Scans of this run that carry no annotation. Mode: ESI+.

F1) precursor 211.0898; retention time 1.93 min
208.1334 96
198.0603 74
197.0789 112
196.0623 413
184.0887 67
183.0910 307
182.0791 80
169.0746 70
168.0674 999
166.0712 70
165.0624 74
163.1029 106
155.9782 77
155.1594 61
152.0953 122
142.0577 83
139.1295 74
126.0186 118
121.0737 80
114.0938 67
110.0705 378
98.0611 93
86.1039 202
81.0415 115

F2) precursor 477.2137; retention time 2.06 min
453.7173 97
439.1591 91
379.1330 247
378.1252 866
366.0768 97
357.1076 105
314.1339 94
291.0749 133
281.0748 261
280.1203 91
263.0682 153
249.0899 307
244.0758 91
241.1569 88
238.1178 142
237.1188 411
233.1182 99
230.1593 199
229.1543 999
216.1263 99
214.0556 400
210.1245 91
204.1070 88
200.0658 102
185.0900 167
176.0829 91
172.0214 99
166.0795 97
157.0920 298
153.0625 99
152.0627 97
151.0602 230
150.0581 267
140.0670 85
136.0715 170
113.0681 85

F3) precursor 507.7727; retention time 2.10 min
491.2346 182
476.2462 178
474.2064 233
448.2654 162
446.2167 150
363.1824 261
346.1482 186
345.1625 162
342.1842 134
335.6736 138
328.1570 221
315.1661 170
314.1636 659
288.0921 253
286.1517 217
281.1455 178
272.1344 170
267.0481 142
266.1217 351
247.1265 201
233.0599 134
223.1163 265
218.1216 150
217.1177 999
199.0953 221
192.0958 142
191.0835 300
189.1214 197
183.0806 138
181.1087 138
166.0549 146
164.0323 130
155.0880 146
131.0553 130
110.0770 249
101.0693 146

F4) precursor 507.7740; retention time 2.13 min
491.2390 235
475.2158 144
474.2104 337
473.2313 247
448.2585 139
446.2094 139
363.1782 383
346.1623 291
345.1622 254
328.6806 337
328.1877 213
327.1615 205
315.1732 244
314.1694 945
302.1603 137
296.1548 132
293.1170 142
286.1407 137
266.1220 452
249.1024 142
246.1158 247
237.1241 132
235.1164 349
227.1045 154
221.1074 203
218.1229 369
217.1175 999
213.1201 151
209.0852 144
208.1072 195
195.1157 205
191.0823 249
182.0967 142
159.0906 242
110.0687 188
70.0657 215

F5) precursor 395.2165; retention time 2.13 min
363.1740 130
345.1691 130
340.1969 169
328.1349 74
322.1838 88
317.1807 106
316.6928 86
300.1490 130
287.1196 72
282.1193 72
276.1731 74
267.1292 146
266.1251 715
255.0818 86
249.0958 331
248.1135 210
245.1282 132
244.1698 74
238.0860 86
230.0630 72
225.1492 76
218.1217 79
217.1188 356
211.1412 136
184.1136 72
183.1476 81
182.1311 102
178.1190 79
155.0917 349
152.1022 72
136.9505 95
120.0801 180
110.0704 999
101.0695 76
86.0982 86
70.0672 90

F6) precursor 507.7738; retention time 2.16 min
491.2350 185
476.2540 88
474.2128 321
473.2247 195
448.2675 84
446.2149 137
364.1822 104
363.1784 384
347.1477 103
346.1546 285
345.1666 284
328.6847 76
328.1753 225
318.1575 81
315.1698 86
314.1719 941
300.1449 107
296.1528 97
286.1359 90
267.1213 111
266.1251 484
249.1007 102
237.1192 80
235.1253 77
217.1174 999
209.0949 75
208.1098 215
207.1227 78
191.0811 297
181.0964 121
180.1110 120
155.0901 242
110.0710 290
101.0694 72
84.0431 76
70.0643 158

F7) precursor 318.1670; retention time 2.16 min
316.2097 66
303.1716 107
301.1684 191
300.1692 999
288.1790 70
287.1519 63
282.1645 64
257.0912 59
255.1130 361
245.1428 88
244.1664 357
228.1133 163
227.1161 706
226.1521 120
218.0932 59
217.1301 79
203.1239 93
201.1352 73
181.0980 284
154.1015 125
153.0998 177
152.0708 68
151.0789 66
146.0632 155
135.0920 130
130.0701 88
129.0999 59
126.0581 59
125.0698 113
120.0806 359
113.0682 61
102.0915 200
85.0604 70
84.0815 230
81.0698 59
70.0651 295

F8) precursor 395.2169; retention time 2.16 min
393.2034 111
363.1819 139
346.1624 114
345.1661 109
328.1441 159
322.1733 97
314.1682 345
300.1382 139
296.1460 95
267.1275 181
266.1226 921
250.1047 117
249.0980 406
248.1136 139
245.1149 97
244.1227 128
231.0793 95
229.1719 97
221.0968 92
218.1151 122
217.1186 465
211.1516 122
208.1092 109
191.0814 203
190.0958 100
183.1517 120
181.1039 142
178.1275 128
168.0901 109
155.0948 523
150.1042 131
147.0818 106
111.0777 100
110.0713 999
101.0694 111
74.0769 92

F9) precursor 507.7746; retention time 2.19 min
491.2312 92
476.2536 82
475.2100 55
474.2119 329
473.2201 139
446.2209 121
364.1783 81
363.1743 295
346.1538 235
345.1691 195
328.6835 76
328.1715 107
327.1575 65
315.1767 104
314.1705 803
302.1630 92
300.1435 133
267.1225 70
266.1241 374
249.1012 95
246.1212 123
237.1089 60
235.1208 141
226.1188 74
218.1205 72
217.1158 999
213.1268 62
209.0857 57
208.1103 208
191.0798 132
183.1474 69
181.1022 73
180.1100 113
155.0910 133
110.0715 320
70.0638 114

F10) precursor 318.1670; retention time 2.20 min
304.1711 99
301.1729 279
300.1719 999
283.1423 149
282.1784 97
255.1150 276
254.1255 221
244.1640 430
240.1287 102
228.1249 215
227.1188 491
226.1542 168
217.1352 138
211.0840 116
187.1369 94
182.1012 83
181.0955 141
180.1065 88
174.0758 91
173.1278 91
172.0955 91
156.1081 86
153.1057 295
147.1117 260
142.0787 99
138.0697 102
136.0716 91
135.0880 97
130.0578 83
129.0995 88
125.0725 157
120.0816 226
102.0885 127
84.0800 163
84.0406 105
70.0630 141

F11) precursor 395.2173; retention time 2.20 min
393.1982 191
363.1831 213
339.2098 128
326.0968 120
321.7832 145
314.1709 251
306.0973 135
296.1591 209
276.1784 138
267.1324 227
266.1250 999
250.0975 266
249.0973 656
248.1148 230
229.1597 195
226.1157 117
220.1084 273
217.1203 397
211.1469 124
208.1060 393
207.0981 174
203.0885 156
199.1024 135
198.1233 120
197.1265 138
191.0813 138
183.0956 117
180.1024 135
178.1359 138
168.0900 138
157.0505 128
155.0917 794
111.0776 220
110.0707 843
86.0981 223
70.0628 287

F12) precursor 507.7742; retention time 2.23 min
491.2368 152
475.2079 88
474.2056 315
473.2264 151
448.2498 70
446.2125 84
363.1769 416
346.1517 248
345.1690 201
328.6771 68
328.1804 144
318.1540 93
315.1727 80
314.1727 623
300.1441 136
286.1396 129
266.1229 595
249.0994 164
244.1258 95
237.1158 195
235.1141 147
223.1259 73
218.1239 74
217.1170 999
213.1241 168
209.0908 149
208.1094 146
205.1010 92
191.0848 196
181.0953 102
180.1125 137
171.1503 70
155.0926 153
110.0721 194
101.0709 102
70.0625 135

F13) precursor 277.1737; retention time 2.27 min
265.1974 47
264.2085 194
246.1217 48
244.1299 144
242.1877 54
241.1571 110
228.1085 73
227.1032 418
212.1428 171
211.1456 589
211.0405 73
199.1115 52
194.1418 99
184.1511 259
183.1486 999
181.1431 50
170.1341 140
169.1314 848
167.1538 112
151.1198 108
147.0765 438
139.0470 50
136.1014 73
130.0504 444
126.0577 67
125.0690 65
115.0895 179
107.0638 50
99.0610 71
98.0612 47
87.0969 69
86.0966 390
85.0486 50
84.0452 73
82.0599 48
70.0654 455

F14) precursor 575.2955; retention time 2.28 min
558.2711 133
530.2826 106
471.2400 61
448.2557 113
447.2588 185
441.7465 53
429.2151 299
428.2105 999
412.2032 52
403.3094 50
392.1612 53
342.1788 122
341.1769 65
334.1806 65
332.1607 106
331.1572 487
330.0916 57
314.1411 117
305.2059 49
296.1210 49
254.1764 52
246.1317 162
245.1302 426
244.1333 111
237.1257 60
234.1097 204
227.1099 71
226.1193 269
218.1334 138
217.1286 470
216.0965 68
211.1436 75
171.1115 57
157.0710 49
120.0800 415
115.0855 84

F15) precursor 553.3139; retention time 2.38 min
536.3096 210
464.2042 243
441.2490 197
440.2514 309
422.2274 125
327.2022 112
326.1924 148
325.1884 184
322.1649 112
310.1435 141
309.1445 112
270.1399 122
267.0977 125
264.1246 115
245.1247 312
244.1309 940
240.7609 131
239.1416 246
232.1264 125
231.1099 184
230.1153 581
229.1533 999
228.1262 155
220.1460 174
218.1267 174
213.1144 332
212.1031 703
211.1393 299
198.1230 125
197.1284 197
188.1407 115
185.0585 128
184.1059 125
183.1491 289
167.0771 223
70.0676 128

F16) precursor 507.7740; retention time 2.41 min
491.2213 150
474.2146 332
473.2283 148
364.1829 115
363.1725 277
362.1934 115
346.1612 195
345.1762 187
342.1742 86
337.2310 96
328.1694 213
315.1698 176
314.1694 437
312.1928 96
300.1317 98
296.1609 98
295.1517 90
266.1262 232
255.1144 98
249.0988 183
248.1154 146
246.1195 211
245.1129 84
237.1155 248
226.1303 103
217.1161 999
209.0937 107
208.1091 111
195.1105 127
192.0868 96
181.0983 137
180.1135 121
165.1034 86
155.0883 252
110.0713 499
86.0980 135

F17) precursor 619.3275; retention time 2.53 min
619.3210 302
610.7952 75
561.3198 75
488.2729 130
433.7258 75
419.2334 73
401.2121 69
392.2352 130
391.2331 151
388.1819 67
377.1633 90
376.1636 365
358.1514 102
341.1726 73
336.6900 80
316.1365 73
293.1446 71
280.1308 67
269.1208 67
263.1378 116
251.1203 84
246.1213 84
245.1524 73
244.1634 999
243.1305 90
229.1375 106
226.1566 94
219.1352 98
217.1282 94
201.1029 124
199.0952 67
184.0713 65
151.0895 73
147.1119 214
112.0874 71
104.0535 151

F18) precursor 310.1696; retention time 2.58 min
300.1678 373
294.0627 92
246.1619 89
245.1453 130
244.1666 999
227.0565 71
226.1478 194
224.0983 80
219.1357 89
218.1366 80
217.1331 524
209.1281 96
199.1386 123
185.1369 83
183.1476 96
181.0976 148
177.1082 111
166.0715 86
160.0487 96
158.0792 108
147.1111 589
145.0405 99
136.0717 65
130.0856 407
129.1044 130
120.0777 262
116.0907 65
115.0150 68
104.0488 130
103.0592 71
100.0787 74
91.0526 111
85.0663 71
84.0802 265
74.0221 74
70.0659 154

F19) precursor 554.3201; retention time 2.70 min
552.2697 170
449.4372 70
440.1998 66
399.1977 82
392.2871 84
383.1876 73
379.1183 68
360.1859 75
345.1877 104
344.1732 86
343.1391 66
330.1840 68
327.2112 223
326.2072 856
325.1764 66
296.1368 68
287.0760 66
268.1219 109
264.1918 79
263.1355 102
260.1661 77
247.1097 259
245.1226 66
230.1534 211
229.1548 999
220.1178 75
215.1342 123
202.1267 77
201.1174 132
200.1436 79
186.1528 66
183.1480 120
158.0870 75
155.1227 77
136.1385 70
86.0949 95

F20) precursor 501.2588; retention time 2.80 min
499.7423 91
484.2845 81
468.2096 91
404.2056 94
403.2322 78
397.2134 75
371.1678 97
345.0811 75
325.1649 72
314.7104 94
314.1791 81
300.1158 94
281.1347 85
263.1128 75
261.1194 75
252.1348 118
234.1270 78
233.1279 75
231.1177 106
230.1120 999
229.1179 106
226.1195 166
223.1448 91
217.1352 94
213.0835 130
212.0972 91
209.1094 94
185.1627 103
184.1666 91
183.1559 133
160.1130 78
155.0814 72
151.0975 87
140.1011 130
127.0871 81
84.0463 78

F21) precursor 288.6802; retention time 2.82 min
274.1781 46
273.1553 49
259.0981 42
251.1582 279
249.2011 70
233.1475 49
224.1539 110
223.1544 691
221.1499 44
207.1295 47
206.1277 87
199.0934 63
193.1397 131
183.1474 55
181.1196 55
179.1326 82
178.2209 46
178.1324 446
173.0177 46
166.0549 40
165.1281 68
156.0978 46
139.0619 42
138.0565 44
126.0903 42
122.0718 57
116.0730 95
111.0745 47
110.0729 999
107.0638 42
102.0972 51
96.0518 82
91.0554 55
86.0981 180
83.0626 91
71.0689 53

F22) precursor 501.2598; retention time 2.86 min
484.2986 45
476.2526 92
408.1841 70
399.1972 80
387.2033 57
371.2100 43
365.2128 133
337.2238 197
329.1823 43
301.1870 70
269.1620 70
262.1303 51
261.1276 127
252.1308 87
246.1329 41
245.1254 239
240.1642 93
234.1318 36
233.1270 97
231.1142 60
230.1134 999
229.1005 91
218.1349 91
217.1321 162
213.0848 149
211.1444 35
205.1371 40
204.1357 61
184.0687 47
183.1487 183
155.0800 197
137.0703 55
136.0739 107
133.0601 39
127.0853 82
70.0628 155

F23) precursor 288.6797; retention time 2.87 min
287.1736 55
271.1996 117
268.1641 99
251.1472 227
246.1118 61
245.1628 67
245.0929 67
233.1293 84
228.1238 58
224.1492 90
223.1564 507
222.9642 64
206.1232 84
190.0343 73
189.1041 76
184.0717 84
182.1139 90
180.1408 125
179.1315 204
178.1309 999
175.0613 61
167.0834 87
159.0745 117
128.1096 79
122.0719 93
116.0653 338
110.0715 871
102.0909 90
83.0589 70
80.0515 105

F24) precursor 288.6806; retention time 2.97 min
287.1805 51
286.1801 93
271.1151 61
270.1862 51
252.1477 47
251.1536 55
237.0664 71
229.1643 55
224.1602 59
223.1513 390
219.9569 42
216.0606 65
207.1323 49
206.1336 44
198.0961 53
196.1274 49
190.0428 87
183.1516 69
180.0378 61
179.1349 109
178.1308 605
173.1014 73
160.0726 65
152.1334 51
149.1060 103
127.1301 59
122.0717 61
116.0666 95
111.0770 97
110.0705 999
99.0418 89
95.0610 95
93.0398 65
86.0999 55
83.0617 69
70.0660 188

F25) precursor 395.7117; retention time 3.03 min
363.8241 123
348.1784 157
343.1891 149
319.1472 108
318.1489 220
307.0234 97
302.1510 93
301.1989 97
281.1133 116
276.1341 112
261.1221 310
257.1317 104
246.1239 280
245.1301 589
233.1302 343
229.1501 235
225.1775 89
218.1351 231
217.1308 999
216.9424 101
212.1436 108
199.0753 93
183.1356 160
179.1154 134
172.0966 101
155.0833 104
144.0823 93
137.0846 123
136.0744 708
128.0789 142
127.0853 395
120.0811 425
105.1008 157
99.0609 127
86.0947 171
70.0637 578

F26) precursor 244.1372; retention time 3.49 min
242.1479 119
225.1586 73
217.1022 84
216.1017 235
214.0914 78
213.1104 162
212.1125 405
199.0986 116
198.0874 343
197.0889 73
196.0830 68
185.0826 440
184.0758 446
183.0627 97
176.0673 265
175.0654 138
174.0506 186
173.0798 219
172.0749 632
166.0961 89
163.0517 135
162.0542 537
161.0743 100
160.0661 165
159.0670 999
158.0570 470
154.0658 78
153.1021 78
146.0480 73
144.0417 73
132.0465 181
131.0773 84
128.0663 127
121.0388 92
120.0381 108
116.0494 84

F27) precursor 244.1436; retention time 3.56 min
242.1548 340
213.1010 63
212.1068 301
201.0860 75
188.0650 108
186.0535 292
185.0789 433
184.0759 491
183.0721 66
181.0744 84
177.0740 87
176.0625 48
175.0780 99
174.0505 105
173.1100 81
172.0751 364
171.0614 93
170.0614 69
168.0743 280
167.0750 90
163.0542 78
162.0583 87
161.0824 60
160.0727 196
159.8309 117
159.0672 999
158.0583 313
156.0787 138
155.0801 57
145.0526 105
132.0789 184
130.0648 63
121.0809 81
118.0630 99
117.0609 72
92.0588 81

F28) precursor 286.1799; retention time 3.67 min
286.1775 999
270.1836 269
269.1777 168
241.0881 110
226.1259 178
214.0982 120
212.1069 110
200.0978 192
199.1020 135
198.0912 697
197.0842 125
196.0833 130
188.0662 519
186.0929 466
185.0847 135
184.0752 567
183.0646 322
176.0718 202
175.0637 591
174.0560 293
173.1019 120
172.0766 375
171.0367 149
170.0680 115
162.0549 533
160.0716 451
159.0701 634
158.0604 106
156.0742 149
146.0524 250
145.0482 163
144.1209 144
133.0478 144
132.0425 120
130.0650 178
123.1165 106

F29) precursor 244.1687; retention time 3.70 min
244.1709 999
242.1546 66
200.1021 25
186.0896 106
185.0862 113
184.0745 199
177.0403 34
176.0747 23
175.0715 21
173.0745 31
172.0759 340
170.0626 15
168.0816 19
167.0751 16
163.0625 20
162.0629 18
160.0746 78
159.0680 539
158.0551 49
146.0632 26
130.0722 17

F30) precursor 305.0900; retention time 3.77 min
305.0901 59
289.1821 56
287.1865 234
286.1780 999
284.1664 89
269.2087 59
254.1459 75
244.1457 75
242.1579 64
230.1209 51
217.1303 89
202.0988 59
201.0680 97
199.1071 105
198.0929 70
191.0637 89
188.0623 75
185.0885 94
184.0741 169
183.0698 83
176.0697 105
175.0585 67
174.0590 51
173.0849 81
172.0717 140
162.0594 91
161.0663 70
160.0704 177
159.0730 234
158.0665 124
156.0819 78
154.0579 113
144.0442 62
123.1163 70
107.9626 107

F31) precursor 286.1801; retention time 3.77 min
286.1778 918
270.1846 107
248.0856 68
241.1373 66
227.1236 66
226.1256 74
201.0770 79
199.0912 228
198.0885 456
187.0933 68
186.0570 279
185.0811 297
184.0759 609
183.0683 180
181.0830 74
178.0423 99
176.0776 195
173.0849 96
172.0766 228
166.0632 84
162.0579 150
161.0663 79
159.0654 999
158.0565 155
150.0183 66
145.0480 76
144.0512 68
131.0481 71
130.0649 63
129.0709 63
128.0567 89
121.0388 96
116.0494 96
108.0487 76
103.0526 147
96.0768 68

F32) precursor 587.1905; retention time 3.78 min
556.2130 38
541.9790 57
468.2513 52
442.1031 50
411.1685 50
402.2092 55
362.2455 59
359.2432 50
307.0907 93
306.8274 28
306.0912 123
305.0900 999
304.2018 57
288.1896 71
286.1750 48
282.2154 73
261.1588 48
260.1642 216
258.1551 46
158.0390 52
146.0169 38

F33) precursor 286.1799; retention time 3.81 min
286.1786 999
270.1851 401
268.1757 53
244.1690 63
240.1404 106
226.1276 108
214.1207 55
202.0814 108
201.0769 58
200.0670 84
198.0902 466
186.0605 194
185.0806 178
184.0740 512
183.0679 118
180.0465 51
176.0661 142
175.0621 176
174.0561 106
172.0757 154
162.0574 137
160.0733 125
159.0694 382
158.0566 67
157.0868 55
156.0739 105
146.0564 159
145.0514 62
144.0441 53
133.0476 60
130.0595 63
120.0426 63
118.0630 62
116.0493 108
106.0702 50
81.0697 51

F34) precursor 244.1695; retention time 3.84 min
244.1698 999
242.1513 118
198.0912 23
186.0533 56
185.0826 141
184.0770 190
176.9300 23
175.0625 39
173.0819 64
172.0748 294
168.0900 15
160.0693 128
159.0678 619
158.0631 94
130.0576 23
120.0451 18

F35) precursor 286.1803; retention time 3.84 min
286.1781 999
270.1840 628
268.1777 61
254.1561 49
242.1437 38
241.1274 35
240.1414 83
225.1586 33
214.1166 32
212.1026 48
202.0840 72
199.0919 57
198.0919 305
191.9458 38
188.0692 41
186.0646 84
185.0783 172
184.0741 456
183.0656 176
176.0658 45
175.0581 178
174.0544 61
173.0742 44
172.0759 177
169.0583 33
168.9174 38
162.0521 173
160.0732 63
159.0671 559
158.0578 124
156.0828 33
144.0442 59
143.0857 36
120.0409 34
119.0694 36
92.0466 30

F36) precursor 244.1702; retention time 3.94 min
244.1689 999
242.1540 255
199.0936 24
198.0939 15
187.0915 16
186.0851 52
185.0812 193
184.0761 328
174.0846 16
173.0820 62
172.0735 227
168.0820 52
160.0706 106
159.0673 685
130.0665 24

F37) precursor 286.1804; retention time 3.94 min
286.1783 999
270.1805 31
268.1729 126
254.1563 33
240.1380 95
239.1225 35
226.1143 41
214.1167 33
212.1021 126
200.0909 45
199.0917 88
198.0901 618
196.0742 38
189.0751 31
186.0730 54
185.0789 184
184.0758 413
183.0664 95
176.0705 80
175.0614 166
174.0555 52
173.0850 30
172.0735 155
168.0736 40
162.0546 147
160.0720 171
159.0647 367
158.0584 65
157.0790 34
156.0582 30
154.0580 29
147.0664 63
146.0568 43
145.0504 42
144.0501 29
130.0577 31

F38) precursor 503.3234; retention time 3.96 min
423.3687 52
400.1158 29
380.9828 45
373.1358 43
371.1561 32
316.9310 41
300.2046 51
284.1678 33
266.1534 48
261.1700 85
260.1664 550
259.1496 49
258.1487 195
256.1213 36
245.1708 206
244.1689 999
242.1540 207
226.1162 41
211.0776 51
202.0998 32
199.0936 36
197.0751 45
184.1236 51
173.0850 39
162.0467 54
160.0810 45

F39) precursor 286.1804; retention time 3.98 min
286.1791 999
268.1713 99
256.1820 31
241.1474 35
240.1341 46
227.1233 39
226.1277 64
224.0979 38
216.1356 29
214.1191 46
212.1052 71
202.0894 50
201.0768 45
200.0984 60
199.0950 80
198.0897 460
197.0837 31
188.0708 68
186.0591 101
185.0807 77
184.0732 556
183.0654 180
182.0943 56
179.0471 32
176.0725 50
175.0602 105
172.0737 270
162.0558 242
160.0709 117
159.0671 474
158.0581 128
146.0586 103
132.0442 43
131.0625 29
130.0726 40
105.0616 29

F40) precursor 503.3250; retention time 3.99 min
450.7216 31
424.9169 29
314.8233 29
300.9001 34
291.9781 41
286.1802 27
261.1745 70
260.1644 507
258.1400 70
245.1638 118
244.1679 999
243.1604 50
211.0957 59
175.0694 27
159.0662 170
153.1256 39
127.0727 47

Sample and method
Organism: Pseudomonas aeruginosa
Acquired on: microTOF LC
Sample: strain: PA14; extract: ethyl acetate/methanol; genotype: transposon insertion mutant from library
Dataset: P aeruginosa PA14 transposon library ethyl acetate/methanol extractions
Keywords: proteomics
